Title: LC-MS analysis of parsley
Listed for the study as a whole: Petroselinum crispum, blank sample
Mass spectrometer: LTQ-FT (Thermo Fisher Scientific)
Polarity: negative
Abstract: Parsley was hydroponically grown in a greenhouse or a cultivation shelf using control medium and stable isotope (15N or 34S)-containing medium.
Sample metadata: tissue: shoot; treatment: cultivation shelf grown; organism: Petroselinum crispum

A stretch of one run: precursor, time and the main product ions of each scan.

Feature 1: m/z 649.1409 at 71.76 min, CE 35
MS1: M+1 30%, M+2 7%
397.473 ... 2.1 / 415.188 ... 2.9 / 447.143 ... 2.5 / 474.295 ... 2.8 / 515.458 ... 3.7 / 563.398 ... 3.6 / 573.406 ... 2.2 / 603.205 ... 10.9 /
605.197 ... 100.0 / 605.848 ... 3.4 / 631.308 ... 4.2

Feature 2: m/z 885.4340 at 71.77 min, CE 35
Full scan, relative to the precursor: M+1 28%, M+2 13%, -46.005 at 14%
546.845 ... 73.2 / 555.165 ... 12.0 / 573.506 ... 19.3 / 579.449 ... 11.4 / 591.447 ... 14.3 / 610.122 ... 27.5 / 645.600 ... 42.9 / 660.370 ... 16.6 /
723.610 ... 28.2 / 740.250 ... 100.0 / 751.269 ... 37.7 / 770.334 ... 17.0 / 799.470 ... 22.2 / 800.691 ... 10.5 / 820.519 ... 80.1 / 836.312 ... 29.2 /
838.797 ... 77.1 / 841.101 ... 53.7 / 853.906 ... 17.4 / 867.372 ... 32.7

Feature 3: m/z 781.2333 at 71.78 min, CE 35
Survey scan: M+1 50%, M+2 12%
313.391 ... 40.2 / 338.687 ... 27.7 / 445.131 ... 6.8 / 451.416 ... 29.3 / 453.221 ... 66.6 / 456.809 ... 30.0 / 471.311 ... 12.1 / 481.305 ... 32.6 /
501.603 ... 44.1 / 572.394 ... 15.4 / 595.413 ... 11.7 / 606.432 ... 16.1 / 629.561 ... 6.9 / 651.792 ... 16.0 / 681.694 ... 27.5 / 687.530 ... 7.6 /
699.787 ... 10.6 / 704.402 ... 14.5 / 720.266 ... 65.9 / 733.952 ... 12.4 / 735.142 ... 63.8 / 737.023 ... 84.3 / 737.694 ... 38.5 / 743.236 ... 19.2 /
748.570 ... 41.3 / 762.433 ... 100.0

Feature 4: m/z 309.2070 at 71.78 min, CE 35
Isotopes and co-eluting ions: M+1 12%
171.012 ... 18.6 / 223.253 ... 2.1 / 233.232 ... 2.7 / 235.148 ... 2.3 / 237.178 ... 2.8 / 239.211 ... 2.7 / 251.247 ... 20.4 / 273.175 ... 5.4 /
291.278 ... 100.0

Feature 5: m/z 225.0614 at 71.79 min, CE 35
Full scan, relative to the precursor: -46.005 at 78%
164.966 ... 5.5 / 178.951 ... 56.5 / 181.185 ... 2.5 / 207.122 ... 100.0 / 208.909 ... 9.8

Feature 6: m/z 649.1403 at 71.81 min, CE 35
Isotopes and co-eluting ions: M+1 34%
362.978 ... 2.3 / 467.158 ... 2.2 / 605.206 ... 100.0 / 605.929 ... 3.8 / 630.786 ... 2.4 / 631.587 ... 4.0

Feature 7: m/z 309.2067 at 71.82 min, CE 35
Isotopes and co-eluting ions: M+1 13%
171.074 ... 18.4 / 209.143 ... 3.7 / 251.126 ... 12.7 / 265.170 ... 2.6 / 273.201 ... 4.5 / 291.260 ... 100.0

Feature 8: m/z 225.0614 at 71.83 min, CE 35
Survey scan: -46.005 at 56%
164.943 ... 2.4 / 178.954 ... 75.5 / 181.131 ... 10.2 / 207.116 ... 100.0 / 209.132 ... 4.9

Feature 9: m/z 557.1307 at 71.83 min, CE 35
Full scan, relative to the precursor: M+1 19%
349.171 ... 4.4 / 469.160 ... 3.0 / 471.348 ... 3.0 / 511.181 ... 3.2 / 513.215 ... 100.0 / 539.424 ... 2.4

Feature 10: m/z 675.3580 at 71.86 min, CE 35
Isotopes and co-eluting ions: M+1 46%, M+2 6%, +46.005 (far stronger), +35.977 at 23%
235.070 ... 5.0 / 255.222 ... 2.9 / 277.342 ... 3.7 / 287.176 ... 9.3 / 305.044 ... 7.1 / 397.189 ... 100.0 / 415.258 ... 31.4 / 421.324 ... 2.7 /
439.233 ... 5.1 / 599.480 ... 2.4 / 629.508 ... 3.5 / 643.466 ... 2.8 / 657.377 ... 7.7

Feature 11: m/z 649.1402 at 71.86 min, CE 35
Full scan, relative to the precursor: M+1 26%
319.309 ... 2.1 / 397.454 ... 2.7 / 443.074 ... 2.1 / 463.464 ... 4.0 / 464.499 ... 2.1 / 465.567 ... 2.6 / 472.513 ... 2.8 / 493.201 ... 2.8 /
546.161 ... 2.8 / 602.868 ... 5.9 / 604.307 ... 8.1 / 605.352 ... 100.0 / 612.371 ... 3.8 / 626.881 ... 3.6 / 631.400 ... 10.0

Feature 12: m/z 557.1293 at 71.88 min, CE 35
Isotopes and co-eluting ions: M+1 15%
162.992 ... 3.4 / 349.362 ... 2.6 / 431.498 ... 2.2 / 471.005 ... 7.3 / 513.259 ... 100.0 / 525.101 ... 2.2 / 537.249 ... 2.8 / 539.215 ... 4.0

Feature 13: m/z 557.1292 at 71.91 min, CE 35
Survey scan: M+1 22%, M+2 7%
460.149 ... 2.2 / 469.264 ... 3.6 / 513.216 ... 100.0 / 538.668 ... 3.1 / 539.281 ... 2.9

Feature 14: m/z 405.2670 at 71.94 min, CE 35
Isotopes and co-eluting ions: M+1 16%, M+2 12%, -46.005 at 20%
341.272 ... 29.9 / 353.064 ... 2.6 / 359.289 ... 100.0 / 361.315 ... 6.7 / 369.297 ... 3.2 / 373.396 ... 2.0 / 387.392 ... 18.8

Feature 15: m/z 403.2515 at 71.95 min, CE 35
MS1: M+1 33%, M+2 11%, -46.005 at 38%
148.932 ... 4.7 / 150.893 ... 3.2 / 164.812 ... 2.4 / 178.960 ... 3.3 / 184.998 ... 17.1 / 215.199 ... 5.9 / 217.113 ... 34.1 / 257.292 ... 4.3 /
262.316 ... 3.3 / 288.076 ... 2.8 / 288.950 ... 3.9 / 299.215 ... 14.3 / 300.289 ... 2.8 / 327.201 ... 11.2 / 329.164 ... 5.3 / 330.304 ... 6.3 /
333.141 ... 3.0 / 335.365 ... 2.4 / 339.316 ... 68.7 / 343.014 ... 8.9 / 357.209 ... 100.0 / 358.750 ... 6.9 / 359.352 ... 22.0 / 367.157 ... 3.8 /
371.128 ... 75.3 / 385.157 ... 35.1 / 387.413 ... 2.5 / 389.263 ... 2.8

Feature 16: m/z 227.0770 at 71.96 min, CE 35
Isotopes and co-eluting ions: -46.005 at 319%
159.107 ... 2.1 / 180.993 ... 100.0 / 183.106 ... 9.9 / 207.143 ... 15.3 / 209.130 ... 15.6

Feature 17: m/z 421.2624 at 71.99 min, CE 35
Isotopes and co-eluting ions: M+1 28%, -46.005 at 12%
184.799 ... 3.7 / 190.801 ... 2.8 / 198.956 ... 3.3 / 258.042 ... 3.7 / 279.230 ... 2.3 / 283.309 ... 4.1 / 313.219 ... 7.5 / 317.343 ... 4.5 /
325.397 ... 47.5 / 330.989 ... 2.6 / 341.401 ... 10.5 / 357.298 ... 100.0 / 360.327 ... 3.1 / 373.189 ... 7.1 / 375.050 ... 29.9 / 377.194 ... 22.8 /
378.026 ... 2.9 / 384.670 ... 7.2 / 385.395 ... 4.4 / 403.402 ... 21.0

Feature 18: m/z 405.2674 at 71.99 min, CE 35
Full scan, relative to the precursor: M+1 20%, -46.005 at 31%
341.272 ... 31.8 / 359.178 ... 100.0 / 361.188 ... 2.8 / 372.431 ... 3.1 / 387.343 ... 14.5

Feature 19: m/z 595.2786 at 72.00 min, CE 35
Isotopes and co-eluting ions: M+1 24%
184.801 ... 3.0 / 195.237 ... 2.7 / 225.063 ... 100.0 / 226.031 ... 5.0 / 257.222 ... 3.8 / 290.100 ... 3.2 / 296.368 ... 10.1 / 299.097 ... 32.2 /
300.235 ... 12.7 / 301.125 ... 3.5 / 314.066 ... 4.7 / 325.367 ... 10.1 / 427.173 ... 9.4 / 467.440 ... 3.5 / 496.293 ... 4.1 / 500.438 ... 5.0 /
506.099 ... 4.2 / 515.456 ... 5.3 / 527.382 ... 4.6 / 531.124 ... 6.1 / 551.224 ... 13.4 / 558.457 ... 3.2 / 559.454 ... 14.5 / 560.256 ... 21.2 /
563.558 ... 4.3 / 572.399 ... 17.7 / 576.669 ... 8.2 / 577.466 ... 14.1

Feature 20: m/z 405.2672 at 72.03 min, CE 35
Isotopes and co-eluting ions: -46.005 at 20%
341.348 ... 42.4 / 345.183 ... 4.0 / 359.297 ... 100.0 / 372.950 ... 2.5 / 385.180 ... 2.3 / 387.360 ... 10.7

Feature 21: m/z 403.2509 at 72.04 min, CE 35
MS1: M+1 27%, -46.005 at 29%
129.045 ... 2.2 / 179.027 ... 2.7 / 185.014 ... 19.8 / 187.063 ... 3.2 / 213.046 ... 2.4 / 217.110 ... 36.5 / 240.936 ... 2.5 / 257.159 ... 11.3 /
299.143 ... 6.0 / 327.071 ... 12.4 / 329.111 ... 11.3 / 333.251 ... 3.0 / 339.307 ... 46.8 / 342.396 ... 2.6 / 343.055 ... 4.3 / 353.072 ... 2.7 /
357.065 ... 53.9 / 357.789 ... 2.5 / 359.201 ... 4.9 / 366.296 ... 5.3 / 367.292 ... 3.1 / 371.197 ... 100.0 / 385.192 ... 11.6

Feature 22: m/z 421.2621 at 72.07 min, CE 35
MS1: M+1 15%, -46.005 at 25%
161.046 ... 6.0 / 178.908 ... 2.1 / 181.101 ... 5.6 / 184.944 ... 2.9 / 213.174 ... 5.0 / 263.262 ... 7.6 / 283.232 ... 3.5 / 285.052 ... 2.7 /
293.187 ... 2.4 / 315.368 ... 5.3 / 325.297 ... 49.5 / 339.324 ... 63.7 / 341.385 ... 2.5 / 343.316 ... 3.8 / 345.337 ... 4.2 / 353.901 ... 3.0 /
357.275 ... 100.0 / 373.867 ... 6.5 / 375.173 ... 75.0 / 384.957 ... 13.2 / 386.896 ... 2.2 / 391.318 ... 3.4 / 393.080 ... 2.1 / 398.702 ... 7.5 /
402.274 ... 8.7 / 403.188 ... 37.4

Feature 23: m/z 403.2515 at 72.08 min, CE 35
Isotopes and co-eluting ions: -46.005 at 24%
157.105 ... 2.9 / 185.004 ... 15.4 / 186.977 ... 3.1 / 213.083 ... 2.3 / 217.091 ... 43.4 / 256.980 ... 5.6 / 289.090 ... 2.8 / 299.309 ... 12.0 /
321.234 ... 2.1 / 327.190 ... 10.9 / 329.128 ... 11.1 / 339.259 ... 18.4 / 343.064 ... 4.3 / 357.205 ... 25.1 / 359.191 ... 4.0 / 371.140 ... 100.0 /
375.130 ... 3.7

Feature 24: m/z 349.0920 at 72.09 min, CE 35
145.101 ... 6.5 / 147.178 ... 3.4 / 173.100 ... 2.1 / 201.012 ... 100.0 / 209.167 ... 2.5 / 264.973 ... 2.4 / 271.163 ... 5.8 / 273.122 ... 2.2 /
288.879 ... 5.4 / 303.119 ... 7.3 / 313.368 ... 4.7 / 314.023 ... 3.1 / 321.224 ... 3.1 / 330.374 ... 6.8 / 331.098 ... 5.4

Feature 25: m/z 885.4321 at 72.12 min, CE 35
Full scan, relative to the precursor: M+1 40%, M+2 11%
273.097 ... 32.9 / 413.371 ... 11.5 / 469.095 ... 5.7 / 473.397 ... 29.3 / 481.068 ... 20.4 / 527.081 ... 16.2 / 577.081 ... 8.7 / 585.510 ... 8.8 /
593.315 ... 31.1 / 598.276 ... 9.9 / 611.319 ... 22.5 / 614.548 ... 42.7 / 637.384 ... 74.5 / 671.387 ... 31.7 / 731.477 ... 95.1 / 754.835 ... 10.9 /
765.313 ... 8.8 / 782.074 ... 43.0 / 785.735 ... 6.7 / 796.035 ... 7.7 / 824.547 ... 32.7 / 839.381 ... 22.1 / 841.423 ... 100.0 / 842.537 ... 59.8 /
867.740 ... 45.4

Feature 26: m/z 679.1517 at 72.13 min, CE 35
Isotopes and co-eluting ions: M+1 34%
440.285 ... 2.7 / 479.193 ... 2.1 / 490.214 ... 2.3 / 581.357 ... 2.9 / 599.696 ... 4.0 / 635.309 ... 100.0 / 642.555 ... 2.9 / 646.905 ... 3.1 /
647.644 ... 2.5 / 656.524 ... 4.1

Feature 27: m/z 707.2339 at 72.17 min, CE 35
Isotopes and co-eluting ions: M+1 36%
289.120 ... 2.7 / 307.197 ... 4.6 / 363.395 ... 3.3 / 375.008 ... 3.8 / 427.198 ... 8.0 / 467.307 ... 2.4 / 471.213 ... 100.0 / 495.174 ... 27.1 /
513.340 ... 5.4 / 522.301 ... 3.5 / 539.113 ... 91.3 / 542.994 ... 4.5 / 609.084 ... 2.1 / 621.542 ... 2.5 / 622.789 ... 3.6 / 634.456 ... 5.1 /
638.556 ... 2.9 / 643.376 ... 3.1 / 646.320 ... 6.8 / 660.936 ... 4.9 / 663.163 ... 17.0 / 669.456 ... 2.8 / 684.405 ... 2.5 / 689.474 ... 9.2

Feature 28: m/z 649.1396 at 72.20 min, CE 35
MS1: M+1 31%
351.012 ... 2.5 / 459.414 ... 4.2 / 476.287 ... 2.4 / 533.372 ... 2.3 / 602.969 ... 6.4 / 605.231 ... 100.0 / 611.010 ... 2.1 / 613.630 ... 3.8 /
631.562 ... 4.0

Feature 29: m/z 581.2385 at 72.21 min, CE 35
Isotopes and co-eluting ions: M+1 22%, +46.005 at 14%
493.365 ... 23.6 / 537.333 ... 100.0

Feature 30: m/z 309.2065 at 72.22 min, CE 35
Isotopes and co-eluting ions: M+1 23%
171.005 ... 13.9 / 201.159 ... 4.9 / 211.217 ... 4.5 / 247.256 ... 3.9 / 251.212 ... 4.5 / 273.248 ... 6.5 / 291.233 ... 100.0
